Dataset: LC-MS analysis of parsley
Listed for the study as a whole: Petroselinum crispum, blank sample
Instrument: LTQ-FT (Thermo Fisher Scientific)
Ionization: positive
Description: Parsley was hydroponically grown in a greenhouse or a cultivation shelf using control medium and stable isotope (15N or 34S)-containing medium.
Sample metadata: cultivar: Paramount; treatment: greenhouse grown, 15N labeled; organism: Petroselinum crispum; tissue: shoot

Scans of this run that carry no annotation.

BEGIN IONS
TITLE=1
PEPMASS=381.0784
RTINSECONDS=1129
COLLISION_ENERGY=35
131.0870 397
181.9212 95
182.9798 132
187.1450 74
201.0911 356
218.9308 503
250.1870 74
261.0005 57
274.9150 132
277.1882 57
299.7449 59
318.9872 375
320.9996 244
335.1023 181
337.0863 145
345.0189 125
362.9209 999
365.0260 59
END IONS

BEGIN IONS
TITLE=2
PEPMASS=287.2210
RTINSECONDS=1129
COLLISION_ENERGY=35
122.9875 21
124.9911 999
131.0381 39
162.9998 45
172.9842 22
174.8844 21
177.1239 24
199.1382 141
202.2223 59
203.0344 119
223.0902 21
225.0099 119
227.2552 45
241.1243 85
250.9616 30
259.0826 57
269.2771 260
277.7034 38
END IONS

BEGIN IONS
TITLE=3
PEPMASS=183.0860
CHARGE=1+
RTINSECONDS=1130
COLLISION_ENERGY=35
129.0375 24
136.9599 209
141.9784 24
147.0431 119
164.9468 999
END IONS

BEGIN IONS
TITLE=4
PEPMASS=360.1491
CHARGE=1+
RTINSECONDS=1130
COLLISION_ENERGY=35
127.0965 78
180.0672 28
197.0532 60
198.0760 46
229.0566 30
259.0102 58
271.7392 81
276.7729 37
289.1202 78
299.9349 120
315.3048 33
316.1845 53
324.1573 322
324.9293 821
329.3649 34
332.0857 75
342.8095 999
351.4352 46
END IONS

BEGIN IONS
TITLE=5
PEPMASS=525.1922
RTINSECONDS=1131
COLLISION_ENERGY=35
165.0750 154
182.9655 999
344.8161 42
348.8821 26
END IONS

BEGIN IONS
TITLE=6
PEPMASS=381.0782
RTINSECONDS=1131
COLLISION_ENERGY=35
122.9720 84
131.0632 446
201.0396 252
219.0812 544
225.0438 89
261.0062 164
291.1838 115
311.2885 141
318.9826 463
321.0793 105
322.1765 184
335.1319 151
337.2747 148
342.2479 90
344.9232 189
351.2343 88
353.1531 125
362.9238 999
END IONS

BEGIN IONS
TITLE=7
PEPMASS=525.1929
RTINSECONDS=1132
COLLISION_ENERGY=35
164.9742 148
182.9506 999
344.9354 20
349.0213 71
427.0597 26
END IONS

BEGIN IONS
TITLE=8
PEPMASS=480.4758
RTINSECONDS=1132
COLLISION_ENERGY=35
147.0166 90
164.8141 321
181.9761 999
184.1512 562
275.2963 217
296.8537 133
298.0865 164
304.9785 97
306.1230 101
346.1336 143
350.2268 175
360.3426 95
391.0790 75
391.9117 81
420.7831 176
433.7402 64
438.3987 75
462.7446 243
END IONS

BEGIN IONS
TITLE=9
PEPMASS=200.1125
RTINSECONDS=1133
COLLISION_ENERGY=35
71.9148 51
83.9972 51
86.9981 43
88.0586 48
96.0031 88
97.0483 96
98.0485 65
99.9988 43
102.0417 109
112.0350 46
122.0379 44
153.9097 137
158.9570 261
172.0631 203
182.1119 999
183.0627 966
185.0576 35
190.9896 83
END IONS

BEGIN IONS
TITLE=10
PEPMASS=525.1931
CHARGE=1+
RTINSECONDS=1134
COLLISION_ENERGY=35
165.0404 180
182.9878 999
348.8821 64
END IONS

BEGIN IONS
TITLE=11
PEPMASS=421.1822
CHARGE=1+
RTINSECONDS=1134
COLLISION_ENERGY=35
137.0389 62
164.9244 116
183.0580 999
402.9933 29
END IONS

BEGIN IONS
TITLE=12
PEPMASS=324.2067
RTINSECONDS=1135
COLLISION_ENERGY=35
212.0478 35
268.1035 999
END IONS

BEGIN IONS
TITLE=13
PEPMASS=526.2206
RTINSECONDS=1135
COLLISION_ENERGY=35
165.1380 89
165.9422 89
182.9941 999
183.9986 543
376.3718 34
396.1762 46
489.9836 26
508.1995 24
509.5190 27
END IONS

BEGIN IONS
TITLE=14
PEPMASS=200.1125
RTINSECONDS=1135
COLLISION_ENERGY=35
72.0572 33
81.9038 37
84.1089 61
97.0171 40
97.9273 44
100.9806 30
106.9979 28
111.0451 51
112.1138 67
138.0418 41
144.0438 31
154.0090 134
156.1751 35
156.8082 34
158.8471 384
164.1780 70
181.9881 449
183.0355 999
END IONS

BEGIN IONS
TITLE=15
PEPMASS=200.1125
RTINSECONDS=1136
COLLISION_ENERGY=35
81.9153 74
83.0643 87
84.0768 50
98.0058 59
99.0119 42
111.1115 51
112.0734 221
114.9265 55
122.0690 146
129.8714 46
154.0230 45
154.9441 51
155.9964 58
158.0864 69
158.8840 258
171.8893 126
182.0989 999
183.0613 873
END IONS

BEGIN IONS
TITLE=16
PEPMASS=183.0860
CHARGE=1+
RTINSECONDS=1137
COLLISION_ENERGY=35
137.0704 29
137.9935 195
165.9515 999
END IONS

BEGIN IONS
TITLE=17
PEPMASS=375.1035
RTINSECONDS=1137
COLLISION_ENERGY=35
125.0788 88
137.0147 159
176.9913 73
183.0685 999
199.0787 99
219.1000 60
268.8811 288
271.1162 229
277.0226 126
286.7703 87
311.3303 70
315.0339 163
329.1219 110
330.0352 76
334.0597 85
339.1078 166
344.7753 70
357.3617 352
END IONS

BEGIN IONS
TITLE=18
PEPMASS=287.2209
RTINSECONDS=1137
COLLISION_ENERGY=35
124.9452 999
160.9335 66
174.9168 79
176.9109 122
188.8822 52
190.8560 60
197.0593 85
199.1720 48
203.1571 196
223.1332 74
225.0009 129
241.0664 131
242.9601 46
251.0922 54
257.0888 40
259.2447 53
269.1854 366
270.1991 64
END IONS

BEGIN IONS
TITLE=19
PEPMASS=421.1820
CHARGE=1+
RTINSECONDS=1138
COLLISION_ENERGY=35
136.9730 63
165.0464 164
183.0381 999
403.1008 53
END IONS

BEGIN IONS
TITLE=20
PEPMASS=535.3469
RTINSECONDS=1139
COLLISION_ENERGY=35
182.9825 21
264.8825 23
267.0529 149
281.1614 402
282.9013 27
298.3438 82
373.1208 22
517.0776 23
519.3060 999
END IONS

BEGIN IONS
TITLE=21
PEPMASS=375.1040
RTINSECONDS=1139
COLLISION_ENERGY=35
124.9517 150
164.9648 93
183.0417 999
206.0846 64
241.1259 91
257.2597 106
267.0936 60
279.2616 196
285.3333 95
291.2826 98
313.1942 270
314.1450 151
315.3655 193
329.1322 128
345.2333 66
346.8294 128
356.3547 312
357.1908 466
END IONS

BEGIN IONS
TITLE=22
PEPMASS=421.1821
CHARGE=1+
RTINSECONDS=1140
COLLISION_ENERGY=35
123.0593 27
137.0142 77
146.9843 25
165.0172 141
182.9687 999
403.1283 25
END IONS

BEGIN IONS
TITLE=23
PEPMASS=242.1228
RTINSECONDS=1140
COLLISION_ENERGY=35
99.0227 43
127.8626 54
129.1484 32
143.8848 56
150.0099 36
168.9979 39
169.9081 58
172.0689 82
177.0083 87
183.0380 536
189.0993 46
196.0080 332
197.1539 199
200.1980 67
207.0109 76
214.1684 293
223.9986 999
225.0673 385
END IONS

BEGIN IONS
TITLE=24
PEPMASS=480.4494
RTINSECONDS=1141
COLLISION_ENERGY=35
182.0709 261
182.9986 999
184.1177 362
253.1343 159
271.9976 92
287.9810 99
297.2221 119
299.2587 103
304.9335 87
349.1454 220
350.1201 87
382.2548 77
382.9327 77
390.3985 144
424.3414 210
436.3150 72
450.2813 103
462.6797 252
END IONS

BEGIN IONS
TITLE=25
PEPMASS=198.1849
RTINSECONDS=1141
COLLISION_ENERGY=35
68.9797 503
78.9510 222
81.0103 544
82.9174 999
86.0334 271
93.0535 425
94.9392 507
96.9642 959
100.0364 267
107.0382 719
109.0167 212
111.0657 375
113.8680 315
121.0424 508
125.0466 244
128.0616 369
162.9567 337
180.0918 679
END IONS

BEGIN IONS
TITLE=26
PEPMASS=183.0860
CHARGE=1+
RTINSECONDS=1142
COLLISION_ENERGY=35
137.0716 192
141.9836 24
146.9543 117
164.9775 999
END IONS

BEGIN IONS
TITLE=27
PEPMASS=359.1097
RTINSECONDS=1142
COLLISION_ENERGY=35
102.0495 105
105.9812 109
197.0867 119
229.2538 22
257.2317 23
287.2356 36
298.3270 223
299.3277 31
315.3510 72
322.7567 56
341.4155 999
END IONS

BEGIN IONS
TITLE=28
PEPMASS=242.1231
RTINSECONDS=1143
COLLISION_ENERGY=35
84.8932 56
130.1604 89
136.0958 56
151.0574 62
152.9522 78
171.0872 81
172.1420 53
177.0133 106
183.0793 999
193.9825 60
196.0781 208
197.1203 166
197.8659 76
199.9781 53
200.9964 88
213.9848 195
224.1451 832
224.9343 121
END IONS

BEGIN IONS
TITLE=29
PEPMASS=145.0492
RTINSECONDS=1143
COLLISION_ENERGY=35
84.9576 23
98.8916 272
126.9882 999
END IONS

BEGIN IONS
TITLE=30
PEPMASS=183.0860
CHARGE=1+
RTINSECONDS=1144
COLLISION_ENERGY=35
128.9742 23
136.9926 198
141.9449 23
146.9700 112
164.9493 999
END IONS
